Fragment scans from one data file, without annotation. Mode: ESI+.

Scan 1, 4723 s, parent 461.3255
VERY STRONG (above 50% of base peak): m/z 237.1463
STRONG (15-50%): m/z 209.1147; 247.1651; 265.1763; 461.3256
MEDIUM (4-15%): m/z 83.0857; 95.0846; 195.1346; 219.1351; 273.1820; 275.1992; 293.2091; 369.2746; 415.3518

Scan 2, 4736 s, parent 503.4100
VERY STRONG (above 50% of base peak): m/z 95.0854
STRONG (15-50%): m/z 121.1007; 467.3873; 485.3960; 503.4028
MEDIUM (4-15%): m/z 109.1011; 263.2000; 277.2172; 333.2784; 357.2770; 375.2897; 393.3006; 407.3138; 485.3610

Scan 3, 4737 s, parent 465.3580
VERY STRONG (above 50% of base peak): m/z 81.0699; 95.0846; 109.1015; 233.2269; 401.3414; 411.3245; 429.3358
STRONG (15-50%): m/z 57.0703; 135.1167; 149.1325; 155.1062; 259.2442; 387.3246; 447.3441

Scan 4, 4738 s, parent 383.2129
VERY STRONG (above 50% of base peak): m/z 141.9709; 155.9866; 170.0024; 184.0181; 198.0336; 212.0490
STRONG (15-50%): m/z 226.0647; 240.0807; 253.0868; 254.0955; 267.1037; 268.1104; 281.1195
MEDIUM (4-15%): m/z 113.9762

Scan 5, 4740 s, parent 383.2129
VERY STRONG (above 50% of base peak): m/z 141.9710; 155.9866; 170.0021; 184.0181; 198.0334; 212.0496; 226.0648
STRONG (15-50%): m/z 240.0806; 253.0878; 254.0962; 267.1050; 268.1119; 281.1192
MEDIUM (4-15%): m/z 142.0072

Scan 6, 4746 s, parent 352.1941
VERY STRONG (above 50% of base peak): m/z 309.1502; 311.1666
STRONG (15-50%): m/z 279.2169; 307.1361
MEDIUM (4-15%): m/z 312.1683
WEAK (below 4%): m/z 122.9876; 137.0044; 165.0354; 196.9901; 225.0558; 239.0728; 253.0905; 269.1204; 305.1169

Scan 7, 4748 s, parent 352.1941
VERY STRONG (above 50% of base peak): m/z 309.1510; 311.1669
STRONG (15-50%): m/z 279.2164; 307.1345
MEDIUM (4-15%): m/z 196.9906; 227.0712
WEAK (below 4%): m/z 122.9893; 151.0220; 179.0526; 253.0871; 255.1013; 261.1282; 310.1527; 312.1704

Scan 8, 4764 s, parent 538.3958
VERY STRONG (above 50% of base peak): m/z 104.1068; 184.0731
STRONG (15-50%): m/z 520.3769
MEDIUM (4-15%): m/z 95.0856; 502.3967
WEAK (below 4%): m/z 46.0655; 81.0705; 86.0970; 121.1012; 124.9988; 157.1218; 258.1098; 279.2284; 503.4035

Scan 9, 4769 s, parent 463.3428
VERY STRONG (above 50% of base peak): m/z 183.0985
STRONG (15-50%): m/z 211.1297; 303.2292; 463.3402
MEDIUM (4-15%): m/z 95.0854; 184.1037
WEAK (below 4%): m/z 69.0713; 135.0798; 163.1475; 164.1499; 223.1680; 275.1971; 295.2225; 384.2946

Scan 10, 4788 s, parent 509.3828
VERY STRONG (above 50% of base peak): m/z 509.3802
STRONG (15-50%): m/z 339.2495
MEDIUM (4-15%): m/z 104.1070
WEAK (below 4%): m/z 46.0656; 86.0965; 105.1101; 125.0953; 184.0733; 240.0982; 340.2516; 474.3665; 491.3707

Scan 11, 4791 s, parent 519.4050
VERY STRONG (above 50% of base peak): m/z 95.0854; 501.3918
STRONG (15-50%): m/z 69.0700; 81.0701; 101.0595; 111.0436; 123.1168; 221.1537; 279.2311; 293.2464; 369.2773; 405.2985; 465.3727; 483.3820

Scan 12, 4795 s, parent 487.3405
VERY STRONG (above 50% of base peak): m/z 321.2395; 487.3386
STRONG (15-50%): m/z 189.0882; 237.1448; 263.1617
MEDIUM (4-15%): m/z 46.0651; 207.0992; 209.1136; 245.1501; 273.1817; 301.2141; 303.2282; 445.2665; 469.3708

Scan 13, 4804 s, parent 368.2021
VERY STRONG (above 50% of base peak): m/z 155.9864; 170.0025; 238.0652; 251.0724; 252.0808
STRONG (15-50%): m/z 141.9709; 184.0174; 237.0570; 265.0886; 266.0958; 279.1035; 293.1182; 322.2137; 334.1587

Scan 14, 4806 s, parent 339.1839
VERY STRONG (above 50% of base peak): m/z 170.9948; 185.0105
STRONG (15-50%): m/z 112.9893; 124.9894; 139.0053; 153.0204; 156.9789; 167.0361; 181.0515; 195.0670; 199.0258
MEDIUM (4-15%): m/z 127.0043; 165.0210; 213.0406

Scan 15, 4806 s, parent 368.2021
VERY STRONG (above 50% of base peak): m/z 141.9706; 155.9864; 170.0022; 238.0643; 251.0727; 252.0804
STRONG (15-50%): m/z 184.0175; 224.0479; 237.0564; 265.0881; 279.1035; 322.2130; 334.1584
MEDIUM (4-15%): m/z 220.0534

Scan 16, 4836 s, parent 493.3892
VERY STRONG (above 50% of base peak): m/z 81.0696; 95.0856; 123.1159; 439.3572; 457.3672; 475.3781; 493.3828
STRONG (15-50%): m/z 67.0544; 69.0696; 83.0852; 109.1011; 317.2469; 345.2426; 415.3568

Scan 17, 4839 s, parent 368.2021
VERY STRONG (above 50% of base peak): m/z 141.9709; 155.9868; 170.0021; 251.0721; 252.0802; 265.0883; 279.1051
STRONG (15-50%): m/z 184.0182; 198.0338; 238.0645; 266.0972; 293.1202; 334.1583; 336.1738

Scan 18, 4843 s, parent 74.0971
VERY STRONG (above 50% of base peak): m/z 46.0657
STRONG (15-50%): m/z 44.0498; 74.0964
MEDIUM (4-15%): m/z 42.0346
WEAK (below 4%): m/z 46.0366; 56.9342

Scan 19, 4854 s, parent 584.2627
VERY STRONG (above 50% of base peak): m/z 299.1393; 584.2601
STRONG (15-50%): m/z 286.1307
MEDIUM (4-15%): m/z 297.1229; 298.1266; 300.1422
WEAK (below 4%): m/z 287.1350

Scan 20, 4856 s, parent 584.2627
VERY STRONG (above 50% of base peak): m/z 299.1390; 584.2598
STRONG (15-50%): m/z 286.1310
MEDIUM (4-15%): m/z 297.1231; 298.1266; 300.1422
WEAK (below 4%): m/z 287.1359

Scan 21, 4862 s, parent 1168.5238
VERY STRONG (above 50% of base peak): m/z 583.2540; 584.2578
STRONG (15-50%): m/z 1168.5181
MEDIUM (4-15%): m/z 585.2631; 870.3878
WEAK (below 4%): m/z 299.1390; 869.3871

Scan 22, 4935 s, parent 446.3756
VERY STRONG (above 50% of base peak): m/z 428.3691
STRONG (15-50%): m/z 165.0965
MEDIUM (4-15%): m/z 164.0885; 166.0994; 205.1290; 429.3727
WEAK (below 4%): m/z 69.0745

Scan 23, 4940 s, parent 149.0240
VERY STRONG (above 50% of base peak): m/z 65.0568; 93.0534
STRONG (15-50%): m/z 121.0496

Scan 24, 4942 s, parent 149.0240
VERY STRONG (above 50% of base peak): m/z 65.0569; 93.0533
STRONG (15-50%): m/z 121.0496

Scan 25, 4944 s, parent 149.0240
VERY STRONG (above 50% of base peak): m/z 65.0567
STRONG (15-50%): m/z 93.0535; 121.0495

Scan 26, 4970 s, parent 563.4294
VERY STRONG (above 50% of base peak): m/z 563.4285
MEDIUM (4-15%): m/z 283.1872
WEAK (below 4%): m/z 545.4183

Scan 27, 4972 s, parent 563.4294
VERY STRONG (above 50% of base peak): m/z 563.4275
STRONG (15-50%): m/z 283.1872
WEAK (below 4%): m/z 46.0654; 284.1902; 303.2285; 339.2480; 500.2982; 545.4173

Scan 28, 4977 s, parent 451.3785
VERY STRONG (above 50% of base peak): m/z 451.3747
STRONG (15-50%): m/z 415.3559
MEDIUM (4-15%): m/z 57.0692; 81.0694; 83.0863; 97.1008; 105.0707; 109.1006; 123.1162; 161.1308; 391.3561; 397.3453; 405.3724; 433.3654

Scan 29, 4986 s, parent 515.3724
VERY STRONG (above 50% of base peak): m/z 247.1661; 265.1772; 273.1823
STRONG (15-50%): m/z 291.1933
MEDIUM (4-15%): m/z 248.1694; 266.1801; 274.1863; 515.3698

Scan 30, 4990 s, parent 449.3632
VERY STRONG (above 50% of base peak): m/z 449.3588
STRONG (15-50%): m/z 403.3558; 413.3422; 431.3504
MEDIUM (4-15%): m/z 81.0697; 95.0854; 121.1000; 177.1277; 305.2484; 307.2267; 319.2629; 385.3445; 389.3353; 395.3294

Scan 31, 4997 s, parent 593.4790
VERY STRONG (above 50% of base peak): m/z 557.4550; 575.4657; 593.4714
STRONG (15-50%): m/z 83.0856; 95.0855; 97.1006; 155.1064; 277.2150; 279.2313; 293.2473; 295.2256; 389.3406; 403.3580
MEDIUM (4-15%): m/z 539.4440

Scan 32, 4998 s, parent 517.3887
VERY STRONG (above 50% of base peak): m/z 237.1457; 321.2390; 517.3843
STRONG (15-50%): m/z 219.1350; 303.2271
MEDIUM (4-15%): m/z 235.1336; 238.1494; 239.1604; 367.2614; 403.2835
WEAK (below 4%): m/z 67.0540; 301.2089; 322.2438; 499.3799

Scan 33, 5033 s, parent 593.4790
VERY STRONG (above 50% of base peak): m/z 593.4726
STRONG (15-50%): m/z 279.2317; 403.3556; 557.4548; 575.4664
MEDIUM (4-15%): m/z 81.0698; 83.0861; 95.0857; 97.1014; 155.1061; 185.1169; 277.2154; 295.2276; 576.4695

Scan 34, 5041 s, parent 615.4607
VERY STRONG (above 50% of base peak): m/z 615.4581
MEDIUM (4-15%): m/z 337.2345
WEAK (below 4%): m/z 46.0662; 185.1166; 301.2121; 317.2088; 319.2193; 335.2172; 338.2379; 419.3409; 431.7099; 473.3233; 562.4808; 597.4436

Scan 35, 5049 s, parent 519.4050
VERY STRONG (above 50% of base peak): m/z 239.1617
STRONG (15-50%): m/z 303.2289; 519.4015
MEDIUM (4-15%): m/z 240.1641

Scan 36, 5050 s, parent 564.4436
VERY STRONG (above 50% of base peak): m/z 104.1071; 564.4378
MEDIUM (4-15%): m/z 184.0724
WEAK (below 4%): m/z 86.0963; 105.1096; 529.4242

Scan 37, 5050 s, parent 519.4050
VERY STRONG (above 50% of base peak): m/z 239.1619
STRONG (15-50%): m/z 303.2291; 519.4003
MEDIUM (4-15%): m/z 240.1651

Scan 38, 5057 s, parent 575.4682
VERY STRONG (above 50% of base peak): m/z 557.4554; 575.4630
STRONG (15-50%): m/z 95.0848; 279.2307; 389.3400; 403.3551; 461.3622; 539.4453; 558.4591
MEDIUM (4-15%): m/z 81.0701; 83.0858; 97.1006; 171.1020; 291.2321

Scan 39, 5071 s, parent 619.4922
VERY STRONG (above 50% of base peak): m/z 619.4897
STRONG (15-50%): m/z 339.2497
WEAK (below 4%): m/z 340.2537; 341.2566

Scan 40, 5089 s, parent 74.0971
VERY STRONG (above 50% of base peak): m/z 44.0501; 46.0655
MEDIUM (4-15%): m/z 42.0340; 45.0575; 74.0962
WEAK (below 4%): m/z 45.0162; 46.1464; 57.9359; 57.9549

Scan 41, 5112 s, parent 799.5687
VERY STRONG (above 50% of base peak): m/z 184.0732; 781.5540
MEDIUM (4-15%): m/z 185.0765; 782.5574; 799.5605
WEAK (below 4%): m/z 441.2996

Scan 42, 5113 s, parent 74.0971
VERY STRONG (above 50% of base peak): m/z 46.0657
STRONG (15-50%): m/z 44.0501; 74.0969

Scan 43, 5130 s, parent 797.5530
VERY STRONG (above 50% of base peak): m/z 184.0733; 779.5403
STRONG (15-50%): m/z 780.5476
MEDIUM (4-15%): m/z 185.0766; 797.5508

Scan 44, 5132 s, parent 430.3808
VERY STRONG (above 50% of base peak): m/z 165.0911; 430.3798
STRONG (15-50%): m/z 164.0835
MEDIUM (4-15%): m/z 57.0704; 166.0944; 205.1223
WEAK (below 4%): m/z 69.0699; 71.0856; 83.0857; 85.1014; 95.0857; 97.1018; 163.1121; 177.0893

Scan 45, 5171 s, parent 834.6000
VERY STRONG (above 50% of base peak): m/z 492.4770
STRONG (15-50%): m/z 816.5819
MEDIUM (4-15%): m/z 236.2364; 264.2679; 474.4659; 493.4804; 510.4885; 817.5836
WEAK (below 4%): m/z 184.0729; 654.5284

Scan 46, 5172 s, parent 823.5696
VERY STRONG (above 50% of base peak): m/z 184.0733; 805.5573
MEDIUM (4-15%): m/z 185.0762; 806.5609; 823.5651

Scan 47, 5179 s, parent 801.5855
VERY STRONG (above 50% of base peak): m/z 184.0734; 783.5726
MEDIUM (4-15%): m/z 185.0766; 784.5742; 801.5820

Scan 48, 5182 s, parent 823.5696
VERY STRONG (above 50% of base peak): m/z 184.0731; 805.5556
STRONG (15-50%): m/z 806.5626; 823.5627
MEDIUM (4-15%): m/z 185.0764
WEAK (below 4%): m/z 86.0963; 764.4881

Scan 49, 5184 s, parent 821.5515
VERY STRONG (above 50% of base peak): m/z 184.0730; 804.5520; 821.5487
STRONG (15-50%): m/z 762.4739
MEDIUM (4-15%): m/z 86.0959; 638.4811
WEAK (below 4%): m/z 763.4819

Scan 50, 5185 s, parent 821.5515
VERY STRONG (above 50% of base peak): m/z 184.0733; 804.5519; 821.5487
MEDIUM (4-15%): m/z 638.4818; 762.4739
WEAK (below 4%): m/z 86.0960; 763.4810

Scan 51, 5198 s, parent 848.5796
VERY STRONG (above 50% of base peak): m/z 184.0731; 830.5670; 848.5699
STRONG (15-50%): m/z 831.5704
MEDIUM (4-15%): m/z 789.4938
WEAK (below 4%): m/z 86.0964; 87.0991; 665.5042

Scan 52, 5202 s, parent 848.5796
VERY STRONG (above 50% of base peak): m/z 184.0727; 830.5669
STRONG (15-50%): m/z 831.5708; 848.5688
MEDIUM (4-15%): m/z 789.4894
WEAK (below 4%): m/z 86.0959

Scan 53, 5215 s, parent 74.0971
VERY STRONG (above 50% of base peak): m/z 46.0655
STRONG (15-50%): m/z 44.0498; 74.0965
MEDIUM (4-15%): m/z 45.0572; 72.0436
WEAK (below 4%): m/z 41.0380; 42.0352; 55.9337; 58.0629

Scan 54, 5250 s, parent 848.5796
VERY STRONG (above 50% of base peak): m/z 184.0731; 830.5679; 848.5754
STRONG (15-50%): m/z 831.5684
MEDIUM (4-15%): m/z 665.5055; 789.5009; 790.5082
WEAK (below 4%): m/z 86.0958; 185.0771; 504.3383

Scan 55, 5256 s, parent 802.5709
VERY STRONG (above 50% of base peak): m/z 184.0737; 784.5847
STRONG (15-50%): m/z 219.1742
MEDIUM (4-15%): m/z 220.1775; 785.5872

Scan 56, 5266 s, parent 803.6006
VERY STRONG (above 50% of base peak): m/z 184.0729; 785.5876
STRONG (15-50%): m/z 521.2662; 757.4801
MEDIUM (4-15%): m/z 86.0948; 185.0757; 758.4758; 786.5884; 803.5999

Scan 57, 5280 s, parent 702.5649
VERY STRONG (above 50% of base peak): m/z 184.0737
MEDIUM (4-15%): m/z 185.0768; 702.5610

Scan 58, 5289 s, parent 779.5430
VERY STRONG (above 50% of base peak): m/z 184.0733; 779.5393
MEDIUM (4-15%): m/z 86.0968; 185.0773
WEAK (below 4%): m/z 711.5372

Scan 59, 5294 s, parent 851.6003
VERY STRONG (above 50% of base peak): m/z 184.0732; 833.5860
STRONG (15-50%): m/z 834.5950; 851.5946
MEDIUM (4-15%): m/z 185.0755

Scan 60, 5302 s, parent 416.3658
VERY STRONG (above 50% of base peak): m/z 151.0753; 416.3645
STRONG (15-50%): m/z 191.1065
MEDIUM (4-15%): m/z 150.0675; 152.0813; 177.0908
WEAK (below 4%): m/z 57.0700; 71.0857; 164.0830; 178.0938; 192.1099; 205.1221; 206.1264; 373.3100

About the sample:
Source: Homo sapiens
Mass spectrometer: 6545 Q-TOF LC/MS
Dose: 40 uL injection
Dataset: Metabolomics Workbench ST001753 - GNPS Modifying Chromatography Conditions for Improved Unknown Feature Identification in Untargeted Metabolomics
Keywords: GNPS
